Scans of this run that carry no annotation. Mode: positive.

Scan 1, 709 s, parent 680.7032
m/z & rel. int. \\
100.1112 & 12 \\
381.3821 & 43 \\
383.3940 & 10 \\
383.4193 & 10 \\
607.4108 & 18 \\
621.6233 & 100 \\
645.6211 & 80 \\
645.6611 & 13 \\
662.6073 & 14 \\
663.6445 & 24 \\

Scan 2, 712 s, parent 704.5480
m/z & rel. int. \\
164.0936 & 14 \\
385.3309 & 2 \\
386.3349 & 2 \\
387.3470 & 3 \\
402.3542 & 1 \\
668.6027 & 6 \\
669.6199 & 8 \\
686.6224 & 1 \\
687.6292 & 2 \\
704.5456 & 100 \\

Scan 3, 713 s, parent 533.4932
m/z & rel. int. \\
487.2996 & 100 \\

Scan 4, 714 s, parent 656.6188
m/z & rel. int. \\
291.2638 & 3 \\
294.3136 & 7 \\
312.3261 & 21 \\
326.3403 & 9 \\
358.3090 & 5 \\
370.3237 & 3 \\
620.5843 & 7 \\
638.6062 & 68 \\
639.5928 & 17 \\
656.6105 & 100 \\

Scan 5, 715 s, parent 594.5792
m/z & rel. int. \\
214.2518 & 17 \\
256.2563 & 30 \\
282.2825 & 6 \\
305.2995 & 27 \\
338.3375 & 24 \\
576.5319 & 18 \\
576.5552 & 100 \\
576.5771 & 18 \\
576.5943 & 55 \\
594.5784 & 65 \\

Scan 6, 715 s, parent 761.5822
m/z & rel. int. \\
384.3263 & 19 \\
385.3222 & 15 \\
385.3409 & 6 \\
401.3481 & 19 \\
402.3533 & 21 \\
665.5908 & 12 \\
666.6019 & 100 \\
684.6167 & 9 \\
702.5732 & 5 \\
702.6142 & 47 \\

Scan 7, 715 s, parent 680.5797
m/z & rel. int. \\
437.3693 & 12 \\
463.3757 & 18 \\
465.3944 & 44 \\
495.2567 & 14 \\
551.3273 & 19 \\
607.3785 & 12 \\
621.6285 & 12 \\
645.6281 & 40 \\
663.4586 & 19 \\
680.5801 & 100 \\

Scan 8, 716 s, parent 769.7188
m/z & rel. int. \\
384.3242 & 37 \\
401.3521 & 16 \\
470.4400 & 61 \\
665.6128 & 15 \\
674.6542 & 17 \\
701.6255 & 15 \\
710.6729 & 12 \\
751.6844 & 27 \\
751.7178 & 100 \\
769.7200 & 28 \\

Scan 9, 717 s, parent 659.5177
m/z & rel. int. \\
105.0720 & 10 \\
358.3108 & 31 \\
359.3127 & 24 \\
376.3532 & 15 \\
386.3414 & 20 \\
387.3493 & 36 \\
641.5876 & 38 \\
642.5845 & 56 \\
642.6131 & 38 \\
659.5151 & 100 \\

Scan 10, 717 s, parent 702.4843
m/z & rel. int. \\
384.3258 & 23 \\
385.3304 & 31 \\
386.3430 & 17 \\
401.3522 & 18 \\
402.3571 & 22 \\
403.3690 & 9 \\
666.6012 & 100 \\
667.6161 & 50 \\
684.6077 & 20 \\
685.6239 & 18 \\

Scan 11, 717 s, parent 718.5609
m/z & rel. int. \\
105.0706 & 2 \\
355.3035 & 5 \\
384.3260 & 44 \\
385.3320 & 2 \\
401.3536 & 35 \\
665.5969 & 100 \\
682.5991 & 3 \\
683.6116 & 22 \\
701.6205 & 46 \\
718.5612 & 13 \\

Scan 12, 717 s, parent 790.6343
m/z & rel. int. \\
341.3047 & 30 \\
355.3082 & 25 \\
367.2996 & 21 \\
384.3265 & 100 \\
401.3500 & 29 \\
401.3764 & 20 \\
593.5237 & 15 \\
593.5510 & 26 \\
665.5980 & 56 \\
701.6121 & 23 \\

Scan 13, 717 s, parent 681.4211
m/z & rel. int. \\
100.1123 & 5 \\
364.3571 & 11 \\
381.3837 & 41 \\
645.6263 & 100 \\
663.6357 & 26 \\
681.4184 & 11 \\

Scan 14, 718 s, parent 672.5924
m/z & rel. int. \\
147.1192 & 24 \\
327.3061 & 31 \\
347.1862 & 21 \\
441.2874 & 30 \\
593.5651 & 26 \\
647.4498 & 100 \\
647.4954 & 29 \\
654.5643 & 22 \\
654.6113 & 49 \\
672.6021 & 31 \\

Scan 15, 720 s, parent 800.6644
m/z & rel. int. \\
100.1124 & 4 \\
384.3298 & 21 \\
401.3492 & 19 \\
620.5923 & 13 \\
638.6050 & 12 \\
665.5978 & 100 \\
669.6310 & 4 \\
683.6110 & 21 \\
701.6129 & 46 \\
783.6959 & 5 \\

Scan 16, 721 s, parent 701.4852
m/z & rel. int. \\
105.0702 & 2 \\
131.0856 & 2 \\
355.2985 & 7 \\
367.2988 & 3 \\
384.3246 & 49 \\
401.3519 & 39 \\
665.5945 & 100 \\
683.6069 & 21 \\

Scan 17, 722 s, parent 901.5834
m/z & rel. int. \\
531.2463 & 25 \\
563.2466 & 7 \\
591.2292 & 28 \\
591.2534 & 91 \\
591.2735 & 54 \\
622.2831 & 15 \\
623.2833 & 100 \\
707.5868 & 27 \\
723.6075 & 12 \\
869.5848 & 55 \\

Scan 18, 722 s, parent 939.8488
m/z & rel. int. \\
358.3087 & 12 \\
375.3372 & 13 \\
384.3183 & 14 \\
401.3385 & 4 \\
401.3543 & 8 \\
401.3773 & 3 \\
639.5768 & 100 \\
921.8169 & 14 \\
921.8625 & 7 \\
939.8354 & 86 \\

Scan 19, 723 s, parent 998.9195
m/z & rel. int. \\
358.3165 & 4 \\
375.3404 & 10 \\
384.3273 & 7 \\
401.3518 & 11 \\
639.5758 & 100 \\
667.6194 & 3 \\
921.8439 & 19 \\
939.8395 & 48 \\
981.8394 & 9 \\
998.9113 & 20 \\

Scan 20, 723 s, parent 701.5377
m/z & rel. int. \\
105.0707 & 3 \\
117.0706 & 2 \\
131.0860 & 3 \\
355.2995 & 7 \\
367.2982 & 4 \\
384.3259 & 52 \\
401.3521 & 42 \\
665.5948 & 100 \\
666.6006 & 3 \\
683.6085 & 23 \\

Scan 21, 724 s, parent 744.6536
m/z & rel. int. \\
384.3251 & 15 \\
386.3396 & 28 \\
397.3882 & 6 \\
401.3520 & 13 \\
403.3680 & 14 \\
663.5982 & 2 \\
667.6108 & 100 \\
685.6207 & 38 \\

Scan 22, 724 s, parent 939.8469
m/z & rel. int. \\
355.2974 & 2 \\
358.3089 & 20 \\
367.2996 & 2 \\
375.3392 & 14 \\
384.3234 & 18 \\
401.3578 & 15 \\
638.6685 & 2 \\
639.5823 & 100 \\
921.8305 & 19 \\
939.8486 & 87 \\

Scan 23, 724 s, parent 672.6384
m/z & rel. int. \\
105.0700 & 11 \\
338.3428 & 5 \\
358.3141 & 10 \\
372.3289 & 45 \\
386.3421 & 42 \\
389.3515 & 11 \\
403.3608 & 16 \\
576.5768 & 7 \\
654.5809 & 29 \\
655.6060 & 100 \\

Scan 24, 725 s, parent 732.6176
m/z & rel. int. \\
184.0717 & 11 \\
384.3175 & 14 \\
387.3434 & 24 \\
401.3500 & 38 \\
665.5870 & 59 \\
669.6055 & 100 \\
683.6023 & 12 \\
687.6132 & 30 \\
701.6036 & 11 \\
732.6076 & 71 \\

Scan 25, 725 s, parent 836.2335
m/z & rel. int. \\
221.0825 & 8 \\
281.0468 & 8 \\
283.0501 & 11 \\
355.0678 & 16 \\
356.0634 & 13 \\
357.0652 & 30 \\
359.0648 & 8 \\
665.5988 & 15 \\
701.6147 & 9 \\
836.2319 & 100 \\

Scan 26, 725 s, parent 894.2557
m/z & rel. int. \\
80.0500 & 100 \\
447.3407 & 3 \\
724.5979 & 16 \\
809.6718 & 9 \\

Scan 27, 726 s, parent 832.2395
m/z & rel. int. \\
147.0655 & 4 \\
221.0849 & 14 \\
267.0000 & 7 \\
281.0516 & 27 \\
341.0197 & 10 \\
355.0707 & 77 \\
415.0362 & 8 \\
429.0870 & 11 \\
503.1112 & 9 \\
832.2424 & 100 \\

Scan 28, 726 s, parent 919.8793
m/z & rel. int. \\
281.0527 & 10 \\
326.9674 & 5 \\
341.0179 & 4 \\
355.0734 & 15 \\
355.3736 & 4 \\
381.3859 & 12 \\
619.6113 & 100 \\
901.8579 & 11 \\
901.8872 & 8 \\
919.8843 & 94 \\

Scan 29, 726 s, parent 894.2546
m/z & rel. int. \\
80.0506 & 100 \\
163.0765 & 3 \\
195.0397 & 3 \\
565.5676 & 7 \\
603.5435 & 3 \\
616.5724 & 8 \\
724.6042 & 32 \\
725.5988 & 4 \\
754.6045 & 4 \\
809.5829 & 15 \\

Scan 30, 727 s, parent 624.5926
m/z & rel. int. \\
282.2754 & 21 \\
310.3151 & 17 \\
334.3491 & 11 \\
352.3596 & 15 \\
565.5617 & 82 \\
588.5724 & 8 \\
606.4637 & 13 \\
606.5548 & 9 \\
606.5851 & 100 \\
624.5846 & 56 \\

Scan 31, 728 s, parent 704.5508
m/z & rel. int. \\
385.3302 & 27 \\
386.3322 & 33 \\
387.3431 & 27 \\
402.3557 & 16 \\
403.3641 & 21 \\
404.3676 & 16 \\
668.6021 & 82 \\
669.6176 & 100 \\
687.6281 & 37 \\
704.5446 & 54 \\

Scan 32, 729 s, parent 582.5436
m/z & rel. int. \\
195.0395 & 7 \\
247.2409 & 6 \\
265.2534 & 19 \\
282.2775 & 15 \\
283.2600 & 21 \\
371.0496 & 6 \\
529.5085 & 9 \\
550.5554 & 6 \\
564.5675 & 100 \\
565.5255 & 12 \\

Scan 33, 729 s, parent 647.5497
m/z & rel. int. \\
257.1477 & 4 \\
339.2424 & 6 \\
360.3305 & 33 \\
381.2906 & 12 \\
381.3804 & 13 \\
383.4019 & 16 \\
402.3722 & 36 \\
426.4110 & 8 \\
444.4191 & 98 \\
647.5520 & 100 \\

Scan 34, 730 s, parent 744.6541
m/z & rel. int. \\
384.3247 & 19 \\
386.3406 & 28 \\
397.3821 & 7 \\
401.3510 & 15 \\
403.3667 & 15 \\
663.5786 & 2 \\
667.6098 & 100 \\
685.6194 & 36 \\
699.6014 & 2 \\

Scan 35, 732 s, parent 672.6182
m/z & rel. int. \\
264.2673 & 8 \\
282.2801 & 13 \\
372.3235 & 9 \\
386.3416 & 8 \\
389.3526 & 7 \\
636.5987 & 22 \\
654.5945 & 71 \\
654.6278 & 7 \\
655.6069 & 20 \\
672.6129 & 100 \\

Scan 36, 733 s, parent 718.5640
m/z & rel. int. \\
355.3006 & 5 \\
367.3013 & 2 \\
384.3271 & 40 \\
401.3528 & 33 \\
665.5976 & 100 \\
683.6053 & 24 \\
701.6173 & 52 \\
718.5597 & 15 \\

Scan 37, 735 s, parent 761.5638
m/z & rel. int. \\
384.3257 & 15 \\
385.3274 & 20 \\
401.3506 & 13 \\
402.3547 & 16 \\
665.6000 & 9 \\
666.5990 & 100 \\
676.5836 & 12 \\
684.6133 & 19 \\
701.6227 & 4 \\
702.6204 & 54 \\

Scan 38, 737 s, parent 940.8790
m/z & rel. int. \\
358.3105 & 15 \\
384.3214 & 24 \\
386.3396 & 7 \\
401.3397 & 8 \\
401.3569 & 13 \\
639.5761 & 56 \\
639.6113 & 16 \\
640.5848 & 15 \\
667.6163 & 76 \\
923.8441 & 100 \\

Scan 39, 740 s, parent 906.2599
m/z & rel. int. \\
281.0519 & 39 \\
341.0160 & 39 \\
355.0683 & 50 \\
429.0911 & 100 \\
723.6003 & 78 \\
724.5820 & 29 \\
724.6017 & 50 \\
724.6268 & 44 \\
889.4034 & 42 \\
906.2686 & 93 \\

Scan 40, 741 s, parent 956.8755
m/z & rel. int. \\
384.3257 & 20 \\
401.3499 & 21 \\
639.5779 & 9 \\
665.5929 & 94 \\
683.5975 & 13 \\
921.8170 & 9 \\
921.8504 & 10 \\
939.8446 & 100 \\
940.8688 & 3 \\

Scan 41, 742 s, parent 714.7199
m/z & rel. int. \\
105.0698 & 4 \\
386.3430 & 89 \\
403.3678 & 38 \\
669.6296 & 100 \\
696.6395 & 6 \\
697.6531 & 2 \\

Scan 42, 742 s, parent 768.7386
m/z & rel. int. \\
100.1112 & 19 \\
105.0690 & 11 \\
386.3376 & 100 \\
403.3626 & 23 \\
403.3867 & 2 \\
669.6253 & 95 \\
669.6542 & 15 \\
670.6240 & 3 \\
768.7411 & 63 \\

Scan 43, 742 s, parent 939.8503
m/z & rel. int. \\
355.3002 & 3 \\
375.3403 & 3 \\
384.3267 & 20 \\
401.3507 & 30 \\
639.5771 & 8 \\
665.5982 & 100 \\
683.6005 & 11 \\
921.8011 & 8 \\
921.8387 & 10 \\
939.8389 & 61 \\

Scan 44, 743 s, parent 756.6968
m/z & rel. int. \\
88.1116 & 41 \\
382.3814 & 19 \\
384.3242 & 58 \\
386.3273 & 19 \\
386.3403 & 19 \\
403.3639 & 26 \\
647.6290 & 100 \\
669.6292 & 25 \\
683.6400 & 34 \\
697.6523 & 35 \\

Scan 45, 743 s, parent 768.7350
m/z & rel. int. \\
83.0876 & 2 \\
100.1150 & 11 \\
364.3509 & 2 \\
386.3428 & 32 \\
386.3714 & 4 \\
403.3727 & 15 \\
669.6214 & 57 \\
709.6641 & 2 \\
768.7331 & 100 \\

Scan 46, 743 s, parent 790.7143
m/z & rel. int. \\
105.0720 & 4 \\
122.0965 & 99 \\
159.1187 & 3 \\
386.3246 & 14 \\
386.3377 & 35 \\
665.5911 & 37 \\
701.6105 & 19 \\
701.6295 & 19 \\
705.6456 & 38 \\
790.7125 & 100 \\

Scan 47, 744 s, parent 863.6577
m/z & rel. int. \\
116.9676 & 9 \\
134.9789 & 4 \\
152.9884 & 3 \\
195.0352 & 100 \\
386.3411 & 29 \\
403.3695 & 4 \\
723.6000 & 6 \\
863.6589 & 54 \\

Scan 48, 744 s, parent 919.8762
m/z & rel. int. \\
364.3632 & 3 \\
381.3788 & 5 \\
381.3993 & 3 \\
645.6284 & 58 \\
645.6753 & 3 \\
663.6468 & 8 \\
691.6022 & 58 \\
692.6032 & 4 \\
901.8769 & 7 \\
919.8763 & 100 \\

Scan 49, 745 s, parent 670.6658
m/z & rel. int. \\
105.0705 & 14 \\
106.0734 & 4 \\
122.0985 & 3 \\
260.1974 & 3 \\
386.3455 & 53 \\
387.3445 & 100 \\
403.3714 & 16 \\
404.3541 & 4 \\
404.3775 & 23 \\

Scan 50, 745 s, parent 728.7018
m/z & rel. int. \\
105.0707 & 5 \\
386.3407 & 91 \\
401.3586 & 3 \\
403.3644 & 32 \\
647.6205 & 3 \\
665.5956 & 3 \\
665.6268 & 3 \\
669.6234 & 100 \\
670.6309 & 3 \\
728.6937 & 61 \\

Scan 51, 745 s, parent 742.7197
m/z & rel. int. \\
74.0980 & 86 \\
384.3219 & 14 \\
386.3451 & 100 \\
403.3613 & 15 \\
647.6304 & 54 \\
665.5947 & 57 \\
665.6602 & 21 \\
669.6305 & 22 \\
683.6084 & 28 \\
683.6496 & 26 \\

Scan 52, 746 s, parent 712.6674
m/z & rel. int. \\
383.4029 & 15 \\
384.3272 & 15 \\
386.3435 & 23 \\
414.3680 & 14 \\
645.6146 & 20 \\
649.6544 & 13 \\
667.6230 & 22 \\
694.6266 & 16 \\
695.6457 & 100 \\
708.6085 & 64 \\

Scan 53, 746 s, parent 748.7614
m/z & rel. int. \\
384.3327 & 13 \\
385.3318 & 23 \\
386.3383 & 59 \\
402.3530 & 13 \\
403.3657 & 29 \\
649.6638 & 32 \\
666.5879 & 14 \\
667.6022 & 100 \\
669.6237 & 69 \\
703.6171 & 34 \\

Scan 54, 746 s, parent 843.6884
m/z & rel. int. \\
116.9695 & 3 \\
195.0370 & 29 \\
383.3880 & 4 \\
383.4099 & 14 \\
649.6177 & 5 \\
649.6605 & 100 \\
682.6470 & 6 \\
691.6152 & 5 \\
723.6017 & 23 \\
843.6894 & 23 \\

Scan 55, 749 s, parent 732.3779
m/z & rel. int. \\
384.3218 & 37 \\
387.3428 & 18 \\
388.3492 & 13 \\
401.3568 & 34 \\
665.5975 & 100 \\
669.6140 & 95 \\
683.6074 & 20 \\
687.6218 & 36 \\
701.6119 & 22 \\
701.6384 & 13 \\

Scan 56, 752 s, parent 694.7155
m/z & rel. int. \\
100.1167 & 6 \\
366.3685 & 15 \\
383.3976 & 39 \\
565.5009 & 4 \\
649.6377 & 47 \\
649.6606 & 100 \\
650.6862 & 4 \\
676.6230 & 5 \\
676.6735 & 22 \\
676.7131 & 4 \\

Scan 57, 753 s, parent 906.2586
m/z & rel. int. \\
207.0329 & 4 \\
221.0848 & 10 \\
281.0501 & 13 \\
295.1026 & 4 \\
341.0179 & 19 \\
355.0696 & 36 \\
415.0345 & 3 \\
429.0879 & 43 \\
503.1084 & 4 \\
906.2540 & 100 \\

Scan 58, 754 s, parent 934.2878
m/z & rel. int. \\
46.0663 & 6 \\
723.5975 & 15 \\
737.6239 & 7 \\
751.6068 & 15 \\
866.6302 & 12 \\
866.6602 & 32 \\
866.7162 & 24 \\
917.4070 & 12 \\
917.5054 & 12 \\
934.2914 & 100 \\

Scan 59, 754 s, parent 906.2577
m/z & rel. int. \\
207.0345 & 4 \\
221.0837 & 13 \\
267.0002 & 3 \\
281.0497 & 13 \\
295.1017 & 4 \\
341.0165 & 18 \\
355.0699 & 34 \\
415.0364 & 4 \\
429.0891 & 45 \\
906.2558 & 100 \\

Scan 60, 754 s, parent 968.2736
m/z & rel. int. \\
80.0508 & 100 \\
355.0764 & 11 \\
403.3629 & 11 \\
665.6264 & 19 \\
666.6010 & 26 \\
667.6149 & 91 \\
668.6046 & 25 \\
668.6295 & 46 \\
950.8837 & 16 \\
951.8904 & 12 \\

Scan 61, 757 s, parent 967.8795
m/z & rel. int. \\
384.3264 & 13 \\
386.3392 & 17 \\
401.3505 & 14 \\
403.3678 & 13 \\
665.5826 & 2 \\
667.6097 & 100 \\
668.6129 & 2 \\
949.8649 & 18 \\
967.8738 & 82 \\

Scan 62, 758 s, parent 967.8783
m/z & rel. int. \\
384.3232 & 7 \\
386.3393 & 18 \\
401.3491 & 17 \\
403.3663 & 13 \\
667.6102 & 100 \\
949.8609 & 18 \\
967.8779 & 84 \\

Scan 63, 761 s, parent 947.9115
m/z & rel. int. \\
366.3709 & 2 \\
381.3834 & 6 \\
383.3983 & 6 \\
645.6241 & 2 \\
647.6430 & 84 \\
929.8937 & 11 \\
947.9073 & 100 \\

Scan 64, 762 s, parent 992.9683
m/z & rel. int. \\
381.3857 & 4 \\
383.4003 & 3 \\
647.6421 & 54 \\
929.8989 & 7 \\
947.8998 & 100 \\

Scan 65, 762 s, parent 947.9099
m/z & rel. int. \\
381.3813 & 6 \\
383.4030 & 5 \\
647.6432 & 83 \\
929.9023 & 17 \\
947.9093 & 100 \\

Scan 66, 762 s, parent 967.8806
m/z & rel. int. \\
384.3244 & 14 \\
386.3418 & 17 \\
401.3542 & 14 \\
403.3673 & 14 \\
647.6501 & 6 \\
665.5864 & 3 \\
667.6127 & 100 \\
949.8664 & 17 \\
967.8730 & 99 \\

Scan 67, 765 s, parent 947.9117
m/z & rel. int. \\
364.3552 & 2 \\
381.3850 & 5 \\
383.4002 & 6 \\
645.6251 & 3 \\
647.6428 & 83 \\
929.9006 & 11 \\
947.9075 & 100 \\

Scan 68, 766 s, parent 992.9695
m/z & rel. int. \\
381.3870 & 3 \\
383.3965 & 3 \\
647.6420 & 53 \\
647.6870 & 3 \\
929.8829 & 13 \\
947.9085 & 100 \\

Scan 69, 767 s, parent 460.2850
m/z & rel. int. \\
60.0834 & 14 \\
80.0502 & 5 \\
94.0653 & 7 \\
119.0891 & 8 \\
136.1119 & 6 \\
213.1028 & 18 \\
255.1475 & 31 \\
297.1945 & 43 \\
339.2441 & 60 \\
381.2900 & 100 \\

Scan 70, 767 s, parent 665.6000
m/z & rel. int. \\
100.1129 & 5 \\
364.3580 & 4 \\
366.3755 & 6 \\
381.3817 & 20 \\
383.4015 & 22 \\
384.3280 & 8 \\
401.3527 & 5 \\
647.6449 & 100 \\
665.5934 & 5 \\

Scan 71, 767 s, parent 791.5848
m/z & rel. int. \\
364.3660 & 9 \\
381.3646 & 11 \\
383.4000 & 13 \\
666.6010 & 18 \\
684.6024 & 10 \\
702.6001 & 8 \\
702.6368 & 21 \\
723.6053 & 100 \\
774.4052 & 8 \\
791.5869 & 7 \\

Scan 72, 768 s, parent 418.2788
m/z & rel. int. \\
46.0686 & 55 \\
83.0521 & 10 \\
101.0596 & 24 \\
111.0436 & 40 \\
129.0544 & 80 \\
183.1019 & 30 \\
201.1115 & 100 \\
311.1560 & 11 \\
329.1598 & 17 \\
401.2217 & 84 \\

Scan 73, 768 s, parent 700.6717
m/z & rel. int. \\
105.0700 & 4 \\
355.2975 & 3 \\
384.3270 & 42 \\
386.3373 & 7 \\
400.3530 & 7 \\
401.3528 & 28 \\
641.5979 & 5 \\
664.5830 & 4 \\
665.5935 & 100 \\
683.6173 & 32 \\

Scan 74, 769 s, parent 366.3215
m/z & rel. int. \\
45.0364 & 6 \\
89.0601 & 31 \\
101.0603 & 5 \\
105.0695 & 33 \\
107.0466 & 13 \\
121.0667 & 20 \\
133.0641 & 100 \\
163.0705 & 6 \\
195.0351 & 3 \\
349.2975 & 28 \\

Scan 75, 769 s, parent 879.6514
m/z & rel. int. \\
116.9681 & 15 \\
195.0360 & 100 \\
667.6077 & 27 \\
685.5783 & 2 \\
685.6011 & 10 \\
685.6356 & 13 \\
751.5444 & 5 \\
879.6437 & 77 \\

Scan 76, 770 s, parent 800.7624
m/z & rel. int. \\
100.1133 & 3 \\
384.3273 & 23 \\
401.3536 & 22 \\
665.5914 & 100 \\
683.6042 & 19 \\
701.6156 & 45 \\

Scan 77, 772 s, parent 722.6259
m/z & rel. int. \\
495.2688 & 2 \\
607.3810 & 2 \\
645.6268 & 3 \\
649.6741 & 2 \\
663.4567 & 3 \\
663.6393 & 4 \\
669.6020 & 3 \\
705.4791 & 3 \\
705.6278 & 4 \\
722.6201 & 100 \\

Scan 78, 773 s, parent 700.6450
m/z & rel. int. \\
282.2784 & 5 \\
355.2989 & 4 \\
384.3246 & 44 \\
386.3412 & 5 \\
401.3536 & 33 \\
664.6127 & 8 \\
665.5944 & 100 \\
682.6294 & 24 \\
683.6044 & 24 \\
700.6353 & 36 \\

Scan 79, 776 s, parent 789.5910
m/z & rel. int. \\
384.3250 & 4 \\
666.5948 & 10 \\
694.6342 & 7 \\
702.6125 & 4 \\
704.6144 & 100 \\
712.6418 & 6 \\
730.6272 & 4 \\
730.6536 & 7 \\
789.5803 & 9 \\
789.6015 & 6 \\

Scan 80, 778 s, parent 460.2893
m/z & rel. int. \\
60.0832 & 8 \\
74.0976 & 4 \\
94.0656 & 7 \\
119.0851 & 5 \\
213.1025 & 15 \\
255.1486 & 30 \\
297.1963 & 37 \\
317.1855 & 5 \\
339.2446 & 49 \\
381.2899 & 100 \\

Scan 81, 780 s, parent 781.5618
m/z & rel. int. \\
335.1317 & 6 \\
381.3859 & 10 \\
645.6379 & 7 \\
646.6285 & 8 \\
646.6465 & 10 \\
664.6387 & 10 \\
682.6561 & 38 \\
723.5955 & 100 \\
723.6304 & 15 \\
781.5593 & 9 \\

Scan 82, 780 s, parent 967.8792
m/z & rel. int. \\
355.3012 & 2 \\
384.3260 & 24 \\
401.3523 & 26 \\
665.5968 & 99 \\
666.5927 & 2 \\
667.6132 & 6 \\
683.6052 & 14 \\
949.8651 & 23 \\
967.8768 & 100 \\

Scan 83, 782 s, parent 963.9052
m/z & rel. int. \\
100.1108 & 1 \\
364.3576 & 3 \\
381.3844 & 8 \\
645.6044 & 21 \\
645.6313 & 57 \\
663.6352 & 26 \\
927.8862 & 8 \\
945.8729 & 19 \\
945.9332 & 8 \\
963.8990 & 100 \\

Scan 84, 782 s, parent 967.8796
m/z & rel. int. \\
384.3246 & 21 \\
401.3524 & 26 \\
665.5959 & 100 \\
666.5953 & 3 \\
667.6047 & 8 \\
683.6047 & 12 \\
949.8653 & 17 \\
967.8759 & 93 \\

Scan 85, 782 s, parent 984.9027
m/z & rel. int. \\
384.3252 & 17 \\
401.3524 & 23 \\
665.5952 & 87 \\
666.5920 & 11 \\
667.6156 & 6 \\
683.6063 & 14 \\
949.8564 & 16 \\
966.8620 & 4 \\
967.8756 & 100 \\

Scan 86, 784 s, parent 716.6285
m/z & rel. int. \\
358.3089 & 45 \\
384.3203 & 28 \\
386.3458 & 25 \\
387.3431 & 24 \\
401.3474 & 38 \\
639.5757 & 100 \\
657.5681 & 29 \\
663.5649 & 22 \\
667.6068 & 31 \\
699.6566 & 46 \\

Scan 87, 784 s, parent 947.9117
m/z & rel. int. \\
364.3556 & 2 \\
381.3815 & 8 \\
645.6284 & 57 \\
647.6287 & 13 \\
663.6382 & 9 \\
663.6640 & 3 \\
929.8771 & 4 \\
929.9081 & 4 \\
929.9435 & 3 \\
947.9060 & 100 \\

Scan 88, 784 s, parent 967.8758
m/z & rel. int. \\
384.3252 & 21 \\
401.3514 & 27 \\
645.6071 & 2 \\
665.5960 & 89 \\
667.6075 & 10 \\
683.6025 & 11 \\
949.8553 & 18 \\
967.8735 & 100 \\

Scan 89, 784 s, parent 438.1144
m/z & rel. int. \\
91.0559 & 40 \\
105.0712 & 26 \\
107.0495 & 34 \\
107.9674 & 18 \\
119.0520 & 13 \\
133.0648 & 72 \\
163.0753 & 59 \\
181.0837 & 39 \\
227.2019 & 9 \\
353.1362 & 100 \\

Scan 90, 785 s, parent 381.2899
m/z & rel. int. \\
94.0654 & 45 \\
136.1110 & 36 \\
213.1027 & 76 \\
255.1541 & 46 \\
297.1900 & 78 \\
297.2037 & 33 \\
339.2424 & 96 \\
381.2951 & 100 \\

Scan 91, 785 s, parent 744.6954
m/z & rel. int. \\
105.0714 & 3 \\
355.3141 & 4 \\
384.3284 & 19 \\
386.3405 & 27 \\
401.3489 & 13 \\
403.3676 & 18 \\
663.5679 & 3 \\
663.5908 & 3 \\
667.6124 & 100 \\
685.6279 & 40 \\

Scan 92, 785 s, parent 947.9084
m/z & rel. int. \\
364.3516 & 3 \\
381.3863 & 8 \\
386.3422 & 2 \\
645.6291 & 68 \\
647.6339 & 5 \\
663.6378 & 12 \\
663.6659 & 2 \\
929.8558 & 2 \\
929.8967 & 13 \\
947.9106 & 100 \\

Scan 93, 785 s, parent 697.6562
m/z & rel. int. \\
105.0652 & 2 \\
105.0727 & 6 \\
386.3345 & 50 \\
403.3673 & 19 \\
414.3676 & 66 \\
431.3779 & 10 \\
431.3984 & 18 \\
620.6269 & 12 \\
648.6461 & 12 \\
697.6473 & 100 \\

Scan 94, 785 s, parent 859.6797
m/z & rel. int. \\
195.0326 & 37 \\
381.3953 & 8 \\
647.6187 & 30 \\
647.6474 & 100 \\
665.6407 & 56 \\
665.6700 & 91 \\
702.6299 & 16 \\
723.5929 & 79 \\
723.6310 & 45 \\
859.6855 & 58 \\

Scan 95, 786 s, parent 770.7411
m/z & rel. int. \\
74.1001 & 28 \\
386.3270 & 45 \\
386.3563 & 16 \\
414.3753 & 50 \\
665.5869 & 16 \\
697.6499 & 49 \\
714.6522 & 22 \\
735.6182 & 17 \\
752.6926 & 23 \\
770.7304 & 100 \\

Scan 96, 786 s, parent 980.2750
m/z & rel. int. \\
207.0337 & 4 \\
221.0846 & 7 \\
281.0513 & 18 \\
341.0151 & 10 \\
355.0692 & 16 \\
415.0317 & 5 \\
429.0845 & 28 \\
503.1050 & 17 \\
963.2379 & 3 \\
980.2783 & 100 \\

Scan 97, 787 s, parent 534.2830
m/z & rel. int. \\
60.0823 & 25 \\
111.0446 & 4 \\
146.9046 & 6 \\
155.0686 & 17 \\
173.0808 & 50 \\
345.1515 & 2 \\
371.1476 & 7 \\
414.2573 & 7 \\
517.2253 & 100 \\
534.2841 & 36 \\

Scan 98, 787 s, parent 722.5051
m/z & rel. int. \\
133.0866 & 30 \\
291.2288 & 38 \\
381.3970 & 31 \\
645.6390 & 49 \\
663.4598 & 50 \\
663.6165 & 50 \\
669.6165 & 100 \\
705.4654 & 68 \\
705.4967 & 47 \\
705.6203 & 34 \\

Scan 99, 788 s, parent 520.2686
m/z & rel. int. \\
46.0676 & 100 \\
74.0951 & 14 \\
89.0641 & 5 \\
102.1296 & 11 \\
122.0898 & 24 \\

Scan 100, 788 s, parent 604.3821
m/z & rel. int. \\
87.0424 & 9 \\
121.0640 & 8 \\
163.0679 & 5 \\
163.0754 & 14 \\
177.1265 & 74 \\
207.1010 & 48 \\
263.1623 & 100 \\
475.2333 & 27 \\
531.2702 & 17 \\
604.3768 & 78 \\

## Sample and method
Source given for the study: unidentified soil organisms
MS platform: TripleTOF 5600
Material: soil
Method: positive mode, TripleTOF 5600
Title: Nitrogen deposition soil samples
